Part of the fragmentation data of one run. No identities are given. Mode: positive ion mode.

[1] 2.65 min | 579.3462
169.0458 22
187.0562 23
237.1448 34
238.1470 6
265.1771 100
266.1790 17
383.2002 13
411.2344 31
412.2387 5
433.2906 13
434.2930 8
435.3063 80
436.3089 12
579.3538 4

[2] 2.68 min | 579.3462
71.0463 7
85.0276 7
85.1002 4
169.0449 19
170.0550 3
187.0581 25
237.1485 5
238.1458 3
265.1765 100
266.1819 8
411.2330 31
412.2384 9
435.3073 58
436.3091 15

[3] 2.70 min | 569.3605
89.0594 20
175.1356 10
209.1222 15
227.1332 16
261.9225 17
385.2111 10
424.3018 16
523.3707 15
553.4240 10
554.3975 10
554.9342 10
556.2554 10
566.7384 21
569.3673 100

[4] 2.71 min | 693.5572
261.1633 1
418.2624 1
552.4780 1
621.3843 1
653.4359 1
691.6138 1
693.5627 100

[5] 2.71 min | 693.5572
59.0502 1
97.0972 1
209.1121 1
223.0877 1
321.2445 3
323.1756 1
339.1585 1
358.2030 2
488.3317 1
524.4849 1
581.1973 1
640.3002 1
660.4869 1
693.5628 100

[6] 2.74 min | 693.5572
88.0338 1
123.0789 2
243.1459 1
243.2914 1
251.1567 2
302.2588 1
330.7855 2
353.1434 1
423.1856 1
435.2911 1
445.3962 1
546.2781 1
676.4120 1
693.5650 100

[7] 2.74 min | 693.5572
57.0323 3
58.0719 3
59.0471 2
71.0837 3
109.1034 3
117.0896 2
133.0826 3
159.1330 2
165.0547 3
287.1996 2
437.3212 2
496.3182 2
527.2034 2
693.5640 100

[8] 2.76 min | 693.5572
415.3256 3
416.3330 1
648.1065 2
650.8206 1
676.3655 1
689.4315 2
690.2306 1
693.5636 100

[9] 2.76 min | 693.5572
101.0576 2
130.1550 3
315.2006 1
335.2198 1
355.3226 1
375.2849 1
425.2662 1
467.1596 2
552.4948 2
588.5389 2
637.3150 1
690.3396 1
693.5613 100

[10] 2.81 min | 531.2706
100.1100 9
119.0843 81
133.0659 47
147.0806 14
171.1397 13
218.1942 10
237.1654 9
248.0665 8
307.1129 19
308.1138 10
397.1955 12
419.3155 8
515.2728 8
531.2703 100

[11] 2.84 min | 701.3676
63.8921 4
101.0967 4
194.9991 8
317.0826 18
407.2820 8
408.2879 8
409.2929 12
410.2831 4
531.2320 8
533.2563 10
561.4842 4
575.2626 4
584.2626 4
701.3724 100

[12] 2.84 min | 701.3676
89.0581 3
239.1622 8
317.0848 100
318.0864 14
319.0810 4
335.0970 5
336.0987 4
407.2839 7
408.2831 5
409.2923 58
410.2973 8
533.2555 24
534.2590 13
701.3730 5

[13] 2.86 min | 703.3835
317.0859 2
409.2893 1
533.2499 1
574.8706 1
703.3881 100

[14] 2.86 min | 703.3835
101.0974 1
194.9989 2
229.0745 1
238.1309 1
317.0826 2
319.0927 1
409.2900 4
410.2953 1
437.2346 1
533.2505 3
534.2624 1
535.2787 1
557.3081 1
703.3908 100

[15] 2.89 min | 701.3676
191.1292 7
237.1451 2
317.0849 8
409.2811 1
531.2242 4
597.3139 3
684.5303 3
696.9706 3
699.0701 4
701.3769 100

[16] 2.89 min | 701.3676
83.0851 6
111.0422 10
237.1454 9
239.1564 7
317.0853 100
318.0867 16
335.0952 19
407.2699 32
408.2790 9
409.2976 26
410.2896 6
531.2367 6
533.2518 20
609.2474 6

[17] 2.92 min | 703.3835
121.0611 3
195.0132 2
295.2088 1
317.0724 2
374.3032 1
409.2880 1
430.9095 2
533.2493 1
543.4171 1
653.4603 1
658.2531 1
661.5485 1
682.8303 1
703.3882 100

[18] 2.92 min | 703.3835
171.1360 1
195.0035 1
317.0837 8
318.0747 1
335.0973 1
355.2901 1
409.2883 3
440.0328 1
532.4546 2
533.2508 2
533.2724 2
534.2575 1
700.8469 1
703.3907 100

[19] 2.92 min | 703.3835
59.0489 6
109.0961 6
225.0477 7
231.0443 8
239.1572 15
297.1141 7
317.0867 100
318.0844 29
319.0806 8
335.0947 15
409.2909 55
410.2945 11
533.2485 16
703.3836 20

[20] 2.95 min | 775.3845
121.0620 1
237.1394 1
263.0613 1
373.0911 1
391.1030 4
392.0910 1
393.1116 1
407.2707 3
408.2742 1
409.1292 1
605.2652 2
606.2471 1
770.3984 1
775.3917 100

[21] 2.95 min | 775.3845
207.0279 3
263.0535 6
391.1025 100
392.1031 33
393.1022 8
394.0905 5
407.2739 33
408.2734 7
409.2923 6
410.2948 4
605.2635 25
606.2715 8
607.2613 6
775.3912 59

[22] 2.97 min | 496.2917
379.3293 7
496.2954 100

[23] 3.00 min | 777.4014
59.0484 17
123.0410 23
293.2212 10
391.1044 97
392.1052 55
393.1046 62
394.0931 20
407.2696 13
409.1279 13
409.2921 24
410.2930 14
607.2614 23
608.2805 10
777.3986 100

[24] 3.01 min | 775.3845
166.0926 1
391.1013 4
392.0998 1
407.2761 2
408.2820 1
605.2576 1
609.3410 1
775.3920 100

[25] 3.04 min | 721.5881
59.0579 2
81.0659 1
196.0656 1
267.1711 1
268.2666 2
437.3171 2
506.3797 1
609.3674 1
627.7577 1
657.4279 1
658.4404 2
675.4522 2
676.4478 1
721.5948 100

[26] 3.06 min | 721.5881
57.0669 1
87.0428 2
101.0709 1
131.0642 2
341.3015 1
382.2016 1
437.3229 1
535.3191 1
647.2769 1
662.4912 2
673.4457 1
704.4302 2
706.5153 1
721.5947 100

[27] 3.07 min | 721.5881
57.0302 3
59.0593 1
89.0576 2
117.0882 2
140.0648 1
203.1376 2
249.1426 1
273.2299 1
347.2474 1
437.3321 2
445.2958 1
603.4808 1
673.4210 1
721.5939 100

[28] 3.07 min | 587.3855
308.3014 5
487.4146 2
571.3862 2
572.5108 3
583.9326 1
584.7960 2
587.3939 100

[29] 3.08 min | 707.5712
277.0920 1
298.2878 2
386.7846 2
418.1205 1
437.2479 1
525.3956 1
583.6002 1
593.4160 2
608.3665 2
663.3734 2
665.4407 1
667.6092 1
691.4498 1
707.5763 100

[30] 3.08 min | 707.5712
74.0954 2
121.0231 2
137.0629 2
221.1199 2
225.0612 1
255.0908 1
311.1374 2
416.1692 1
433.3233 2
526.9343 2
560.3561 1
691.6368 1
692.2712 1
707.5772 100

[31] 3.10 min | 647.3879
73.0236 1
227.0998 3
335.2786 1
513.3563 1
535.6148 1
645.5683 1
647.3935 100

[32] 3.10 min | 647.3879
54.0814 2
187.0671 3
317.1699 2
359.0797 1
364.3750 1
419.6647 1
591.3726 1
644.0885 1
645.1371 1
647.3919 100

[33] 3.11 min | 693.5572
89.0496 1
179.1060 1
268.7193 1
621.4213 1
693.5655 100

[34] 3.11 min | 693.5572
59.0522 1
119.0816 3
255.1084 1
311.1201 1
334.0768 1
400.3212 1
409.2536 1
415.1855 1
470.3465 1
508.4052 1
566.3075 1
598.0611 1
689.5972 1
693.5643 100

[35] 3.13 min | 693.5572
369.2451 1
693.5672 100

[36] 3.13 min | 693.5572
327.7669 1
451.2448 1
693.5660 100

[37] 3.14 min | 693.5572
59.0489 2
355.2447 1
356.3094 1
441.2786 1
566.1346 1
597.7323 1
690.6896 1
693.5610 100

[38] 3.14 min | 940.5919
178.9092 2
297.2686 2
763.6155 1
903.3914 1
940.5988 100

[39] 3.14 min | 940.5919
234.1904 14
317.1766 12
349.2550 9
497.2911 8
498.2722 14
552.3408 9
575.3379 9
657.4669 22
676.4797 11
771.6736 5
813.6188 5
817.6176 6
908.2719 5
940.5967 100

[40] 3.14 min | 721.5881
75.0406 3
322.7975 2
437.2774 1
438.3505 2
494.3690 1
542.3582 2
663.5520 1
689.5975 1
707.3276 1
721.5952 100

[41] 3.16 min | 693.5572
425.2282 2
525.1852 1
653.4352 2
678.6068 1
693.5640 100

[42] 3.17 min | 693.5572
119.0830 1
435.2327 3
436.3155 1
437.2456 1
693.5660 100

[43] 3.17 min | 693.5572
250.1778 2
291.1257 1
311.2849 3
435.2184 2
436.2403 4
436.2654 2
437.2552 2
447.1582 1
629.4323 1
658.4208 2
693.5650 100

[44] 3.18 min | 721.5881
101.0951 5
139.0715 1
262.9878 3
291.7324 2
421.3266 1
465.2556 3
490.3352 2
689.5469 3
717.0309 1
719.3389 1
721.5935 100

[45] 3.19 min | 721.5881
57.0333 3
59.0465 3
59.0582 8
87.0420 9
103.0742 4
109.0607 3
192.0976 4
238.1409 5
242.2838 4
400.8109 3
445.8309 3
463.4273 5
470.3886 3
721.5894 100

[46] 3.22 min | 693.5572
130.9215 2
408.2814 1
409.2717 1
491.1482 1
647.4172 2
649.5105 2
653.4208 1
674.1162 1
678.4978 1
679.4752 2
689.5883 1
693.5633 100

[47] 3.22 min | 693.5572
57.0683 4
79.8720 1
105.0681 2
275.1084 2
298.1630 3
351.1767 1
439.2973 2
516.3653 3
623.3693 2
650.4291 2
653.4337 2
674.5079 2
691.5692 1
693.5657 100

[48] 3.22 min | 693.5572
81.0289 6
119.0838 12
123.1140 4
147.0884 8
157.0803 9
165.1080 10
351.2675 4
357.1650 4
416.2007 9
437.2491 4
473.2699 56
564.5578 5
679.4471 4
693.5611 100

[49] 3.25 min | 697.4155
101.0929 7
357.0459 6
385.3074 15
447.3422 13
473.2833 25
520.3970 21
521.4810 6
609.4015 8
644.5225 6
648.4436 8
651.4849 7
653.4589 6
682.6328 10
697.4196 100

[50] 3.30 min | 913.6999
141.0681 5
335.1710 2
435.0112 1
616.5318 1
629.4371 15
629.6423 3
630.4259 5
657.4760 8
660.4322 1
744.7102 2
788.7493 2
910.7125 2
911.5157 1
913.7092 100

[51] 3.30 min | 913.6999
97.0631 13
140.0687 14
160.0346 14
234.1138 14
391.2354 15
629.4372 100
657.4673 94
658.4615 24
658.4898 23
715.0178 38
789.5074 31
845.2660 14
846.6322 11
909.3032 22

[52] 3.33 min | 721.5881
721.4745 1
721.5966 100
721.7165 1

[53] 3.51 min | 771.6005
95.0846 3
123.1134 1
140.0645 3
195.1037 2
239.1029 4
489.3566 2
490.3435 2
515.3867 1
552.4948 2
706.3780 2
728.7996 1
753.5325 2
769.2254 1
771.6109 100

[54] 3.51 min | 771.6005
121.1048 6
152.0697 3
195.1010 3
291.1771 3
341.3075 3
489.3562 8
515.3655 2
562.3680 3
578.5259 5
639.5672 3
639.6417 3
685.4871 3
755.9732 2
771.6064 100

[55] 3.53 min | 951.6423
59.0491 6
133.0833 10
154.0842 5
203.1250 6
320.1746 8
323.7241 5
440.2986 4
459.3354 5
695.4089 29
696.4462 6
766.6179 8
884.7083 4
945.7790 4
951.6543 100

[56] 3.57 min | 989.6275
128.1040 1
864.9589 1
898.9625 1
983.3859 1
985.0347 1
985.6208 1
985.6777 1
987.9864 1
989.6350 100

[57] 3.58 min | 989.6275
57.0345 2
81.0648 1
87.0469 3
95.0844 1
97.1005 2
107.9677 2
130.0869 2
241.1378 1
323.1724 1
603.3295 1
904.6509 1
954.7591 1
966.1307 1
989.6371 100

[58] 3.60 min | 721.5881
719.0330 1
721.5959 100

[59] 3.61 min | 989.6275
515.8762 1
642.3989 2
673.4235 1
704.4914 1
719.8770 1
797.8049 1
833.6122 1
847.6188 2
882.7443 1
983.9606 1
984.9610 1
985.6425 1
986.4574 1
989.6389 100

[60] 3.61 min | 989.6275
129.9925 8
130.0899 6
175.0944 3
311.3019 2
312.3046 4
671.4181 2
672.0574 2
672.4083 5
690.4203 2
859.6823 2
924.6675 2
956.5822 2
987.6619 2
989.6392 100

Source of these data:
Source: Antarctic bacteria
Mass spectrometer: Agilent QTOF
Run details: treatment: untreated control; medium: M1
Project: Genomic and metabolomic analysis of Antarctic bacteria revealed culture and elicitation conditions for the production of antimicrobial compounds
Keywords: Metabolome, Antarctic, Bacteria
